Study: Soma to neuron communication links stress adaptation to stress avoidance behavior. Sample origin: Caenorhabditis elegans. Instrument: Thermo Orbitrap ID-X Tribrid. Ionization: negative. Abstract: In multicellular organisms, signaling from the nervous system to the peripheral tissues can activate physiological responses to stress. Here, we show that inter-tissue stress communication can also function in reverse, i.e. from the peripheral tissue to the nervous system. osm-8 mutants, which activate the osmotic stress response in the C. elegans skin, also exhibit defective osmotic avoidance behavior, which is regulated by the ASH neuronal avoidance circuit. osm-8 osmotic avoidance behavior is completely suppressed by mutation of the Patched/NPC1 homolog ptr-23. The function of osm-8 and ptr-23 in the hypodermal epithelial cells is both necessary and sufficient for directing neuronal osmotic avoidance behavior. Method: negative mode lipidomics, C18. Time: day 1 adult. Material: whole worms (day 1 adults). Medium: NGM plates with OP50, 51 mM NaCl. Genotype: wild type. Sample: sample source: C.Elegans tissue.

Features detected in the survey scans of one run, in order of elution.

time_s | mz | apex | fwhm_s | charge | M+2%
758 | 545.3325 | 4.8e4 | 34 | - | -
760 | 798.5637 | 1.4e5 | 12 | 1 | -
760 | 899.6428 | 6.6e4 | 6 | - | -
760 | 388.2052 | 6.4e4 | 257 | - | -
760 | 789.6115 | 6.0e4 | 6 | - | -
760 | 573.2911 | 5.0e4 | 107 | - | -
761 | 713.5120 | 1.3e5 | 8 | - | -
761 | 822.5258 | 9.1e4 | 12 | - | -
761 | 339.2536 | 6.7e4 | 282 | - | -
761 | 330.1637 | 6.4e4 | 172 | - | -
761 | 559.2756 | 4.9e4 | 32 | - | -
761 | 325.3109 | 4.8e4 | 76 | - | -
763 | 720.3543 | 1.5e5 | 6 | - | -
763 | 280.2360 | 6.4e4 | 66 | - | -
763 | 776.5433 | 6.3e4 | 9 | - | -
764 | 685.5615 | 1.6e5 | 9 | 1 | -
764 | 962.6087 | 1.3e5 | 8 | 1 | -
764 | 786.5641 | 1.3e5 | 12 | - | -
766 | 385.1863 | 1.3e5 | 737 | - | -
766 | 334.1586 | 5.8e4 | 26 | - | -
766 | 345.1186 | 4.8e4 | 38 | - | -
767 | 848.5408 | 1.4e5 | 8 | 1 | -
767 | 860.5405 | 7.5e4 | 6 | - | -
767 | 821.6370 | 6.0e4 | 6 | - | -
767 | 371.1342 | 4.8e4 | 56 | - | -
769 | 365.2670 | 5.0e4 | 21 | - | -
770 | 894.6211 | 3.2e5 | 11 | 1 | -
770 | 728.5577 | 8.7e4 | 8 | - | -
770 | 360.1740 | 7.1e4 | 203 | - | -
770 | 647.4888 | 6.3e4 | 9 | - | -
772 | 722.5119 | 2.1e5 | 9 | - | -
772 | 685.5040 | 2.1e5 | 12 | 1 | -
772 | 447.1866 | 5.7e4 | 41 | - | -
772 | 346.1583 | 5.4e4 | 167 | - | -
772 | 573.3275 | 5.3e4 | 46 | - | -
772 | 577.3226 | 5.3e4 | 73 | - | -
772 | 289.9980 | 4.9e4 | 17 | - | -
773 | 788.5429 | 3.4e5 | 11 | 1 | -
773 | 710.5117 | 7.5e4 | 9 | - | -
773 | 359.2434 | 7.0e4 | 335 | - | -
773 | 499.2543 | 6.1e4 | 181 | - | -
773 | 281.1028 | 5.2e4 | 20 | - | -
773 | 404.2002 | 4.9e4 | 44 | - | -
773 | 376.1688 | 4.8e4 | 61 | - | -
775 | 810.5253 | 3.4e5 | 11 | 1 | -
775 | 1357.0864 | 2.5e5 | 6 | 1 | -
775 | 415.1968 | 2.0e5 | 676 | 1 | -
775 | 401.2175 | 1.9e5 | 656 | 1 | -
775 | 773.6136 | 1.8e5 | 9 | 1 | -
775 | 705.3159 | 1.8e5 | 27 | 1 | -
775 | 1458.0532 | 1.7e5 | 8 | 1 | -
775 | 645.2951 | 1.7e5 | 15 | 1 | -
775 | 627.5553 | 1.6e5 | 8 | 1 | -
775 | 787.5384 | 1.5e5 | 8 | - | -
775 | 749.5923 | 1.2e5 | 9 | 1 | -
775 | 673.5617 | 1.1e5 | 8 | - | -
775 | 741.5487 | 1.0e5 | 8 | - | -
775 | 772.5088 | 9.0e4 | 8 | - | -
775 | 760.5486 | 7.4e4 | 17 | - | -
775 | 389.2540 | 5.3e4 | 30 | - | -
775 | 323.1497 | 4.9e4 | 107 | - | -
775 | 289.9924 | 4.9e4 | 23 | - | -
775 | 491.2127 | 4.7e4 | 20 | - | -
776 | 663.5329 | 3.1e5 | 9 | 1 | 28
776 | 769.5799 | 1.8e5 | 9 | 1 | -
776 | 305.1603 | 1.5e5 | 327 | - | -
776 | 748.5272 | 1.1e5 | 8 | - | -
778 | 815.6606 | 2.9e5 | 9 | 1 | -
778 | 850.5950 | 2.8e5 | 9 | 1 | -
778 | 563.2703 | 5.9e4 | 33 | - | -
779 | 736.5276 | 3.1e5 | 9 | 1 | -
779 | 760.5276 | 2.7e5 | 9 | 1 | -
779 | 615.4835 | 1.7e5 | 9 | 1 | -
779 | 327.1810 | 1.3e5 | 683 | - | -
779 | 427.2696 | 5.6e4 | 245 | - | -
781 | 819.6218 | 4.0e5 | 11 | 1 | -
781 | 792.5748 | 1.3e5 | 8 | - | -
781 | 771.5171 | 9.7e4 | 8 | - | -
781 | 314.0096 | 7.2e4 | 107 | - | -
781 | 499.2906 | 5.8e4 | 447 | - | -
781 | 671.5826 | 5.7e4 | 6 | - | -
781 | 843.6187 | 5.3e4 | 6 | - | -
781 | 290.1324 | 5.2e4 | 67 | - | -
781 | 727.5281 | 4.7e4 | 11 | - | -
782 | 938.6088 | 1.9e5 | 8 | 1 | -
782 | 784.5118 | 1.1e5 | 11 | 1 | -
782 | 743.5420 | 7.3e4 | 8 | - | -
782 | 843.5932 | 5.4e4 | 9 | - | -
782 | 321.1915 | 4.7e4 | 9 | - | -
784 | 685.5617 | 1.7e5 | 9 | - | -
784 | 746.5330 | 1.3e5 | 8 | 1 | -
784 | 599.5000 | 9.9e4 | 8 | - | -
784 | 900.5928 | 7.9e4 | 11 | - | -
785 | 780.5537 | 1.4e5 | 8 | - | -
785 | 659.4887 | 6.1e4 | 6 | - | -
785 | 415.3060 | 5.0e4 | 87 | - | -
785 | 253.1806 | 4.8e4 | 8 | - | -
787 | 772.5485 | 3.1e5 | 9 | 1 | -
787 | 1488.1003 | 1.4e5 | 8 | 1 | -
787 | 469.2437 | 5.0e4 | 20 | - | -
788 | 495.4776 | 3.9e5 | 8 | 1 | -
788 | 880.6056 | 2.1e5 | 12 | 1 | -
788 | 401.2902 | 6.3e4 | 20 | - | -
788 | 543.3170 | 4.7e4 | 52 | - | -
790 | 806.5691 | 3.3e5 | 9 | 1 | -
790 | 1459.0556 | 7.0e4 | 11 | - | -
790 | 730.5735 | 6.3e4 | 6 | - | -
790 | 584.5254 | 6.2e4 | 6 | - | -
795 | 718.3137 | 2.1e5 | 8 | - | -
795 | 710.5119 | 1.4e5 | 9 | - | -
795 | 792.5536 | 5.6e4 | 6 | - | -
795 | 393.3732 | 5.2e4 | 6 | - | -
796 | 685.5040 | 3.0e5 | 11 | - | -
796 | 926.6087 | 2.5e5 | 20 | 1 | 16
796 | 766.5381 | 2.0e5 | 12 | 1 | -
798 | 699.5772 | 3.1e5 | 8 | 1 | -
798 | 782.5689 | 1.5e5 | 9 | - | -
798 | 770.5650 | 5.9e4 | 12 | - | -
799 | 859.6498 | 3.2e5 | 9 | 1 | -
801 | 1458.0532 | 9.4e4 | 6 | - | -
801 | 822.5255 | 8.3e4 | 9 | - | -
801 | 409.3318 | 4.7e4 | 18 | - | -
802 | 725.5312 | 3.1e5 | 9 | 1 | -
802 | 330.1637 | 5.0e4 | 40 | - | -
802 | 281.1029 | 4.9e4 | 37 | - | -
804 | 851.6480 | 3.5e5 | 9 | 1 | -
804 | 431.2281 | 2.4e5 | 778 | - | -
804 | 635.4889 | 7.7e4 | 15 | 1 | -
804 | 561.3276 | 6.2e4 | 257 | - | -
804 | 305.1240 | 5.4e4 | 52 | - | -
804 | 774.5645 | 5.1e4 | 9 | - | -
805 | 449.3607 | 1.5e5 | 8 | - | -
805 | 445.2074 | 1.5e5 | 721 | 1 | -
805 | 425.2903 | 5.6e4 | 120 | - | -
805 | 478.2373 | 5.1e4 | 34 | - | -
805 | 455.3009 | 5.0e4 | 107 | - | -
805 | 660.4967 | 4.8e4 | 6 | - | -
805 | 563.3069 | 4.7e4 | 32 | - | -
807 | 363.2019 | 1.4e5 | 378 | - | -
807 | 577.2863 | 5.1e4 | 15 | - | -
807 | 503.2129 | 4.8e4 | 20 | - | -
808 | 727.5274 | 3.1e5 | 11 | - | -
808 | 894.6217 | 1.7e5 | 12 | 1 | -
808 | 860.5411 | 1.5e5 | 8 | 1 | -
808 | 806.5904 | 1.1e5 | 9 | 1 | -
808 | 365.2669 | 7.1e4 | 29 | - | -
808 | 258.1061 | 5.1e4 | 64 | - | -
810 | 577.4812 | 6.5e4 | 6 | - | -
811 | 673.5041 | 1.9e5 | 29 | - | -
811 | 674.5086 | 1.4e5 | 15 | - | -
811 | 798.5640 | 5.7e4 | 24 | - | -
811 | 280.2361 | 5.3e4 | 43 | - | -
811 | 519.3171 | 4.9e4 | 24 | - | -
811 | 395.1918 | 4.7e4 | 26 | - | -
813 | 736.5279 | 4.7e5 | 8 | 1 | -
813 | 782.5694 | 4.6e5 | 9 | 1 | 12
813 | 596.5256 | 4.6e5 | 8 | 1 | -
813 | 772.5487 | 2.7e5 | 9 | 1 | -
813 | 698.5121 | 1.4e5 | 12 | - | -
813 | 828.5747 | 5.3e4 | 9 | - | -
814 | 744.5542 | 2.2e5 | 12 | 1 | -
814 | 792.5537 | 2.1e5 | 9 | 1 | -
814 | 836.5414 | 1.4e5 | 11 | 1 | -
816 | 906.6213 | 4.4e5 | 9 | 1 | 17
817 | 802.5591 | 4.0e5 | 11 | 1 | 14
817 | 628.5518 | 3.6e5 | 8 | 1 | -
817 | 810.5640 | 1.8e5 | 12 | 1 | -
819 | 699.5195 | 3.9e5 | 9 | 1 | -
819 | 710.3131 | 2.1e5 | 8 | - | -
819 | 713.2878 | 2.0e5 | 8 | - | -
819 | 848.5406 | 1.5e5 | 11 | 1 | -
819 | 723.5195 | 9.8e4 | 9 | - | -
819 | 314.0096 | 7.2e4 | 46 | - | -
819 | 847.6156 | 6.8e4 | 18 | - | -
819 | 274.1011 | 5.3e4 | 34 | - | -
820 | 776.5798 | 3.0e5 | 11 | 1 | -
820 | 952.6240 | 1.0e5 | 11 | 1 | -
822 | 626.5359 | 3.4e5 | 9 | 1 | -
822 | 566.5147 | 1.6e5 | 9 | 1 | -
822 | 453.4308 | 9.8e4 | 9 | - | -
824 | 762.5430 | 3.4e5 | 9 | - | -
825 | 774.5432 | 3.0e5 | 9 | 1 | 17
825 | 964.6244 | 1.6e5 | 9 | 1 | -
825 | 701.5294 | 9.1e4 | 17 | - | -
825 | 830.5902 | 5.8e4 | 17 | - | -
825 | 387.2747 | 5.8e4 | 75 | - | -
825 | 517.2285 | 5.3e4 | 37 | - | -
827 | 782.5692 | 2.3e5 | 9 | 1 | -
827 | 759.5161 | 1.3e5 | 8 | - | -
827 | 340.2933 | 6.0e4 | 148 | - | -
827 | 300.1531 | 5.6e4 | 111 | - | -
827 | 416.2366 | 5.5e4 | 203 | - | -
827 | 439.3060 | 4.9e4 | 18 | - | -
827 | 474.2422 | 4.9e4 | 23 | - | -
828 | 830.5304 | 4.5e5 | 9 | 1 | -
828 | 661.5042 | 2.2e5 | 9 | 1 | -
828 | 711.5199 | 1.4e5 | 11 | 1 | -
828 | 738.5439 | 1.1e5 | 9 | - | -
828 | 417.1761 | 9.9e4 | 236 | - | -
828 | 688.5288 | 8.7e4 | 9 | - | -
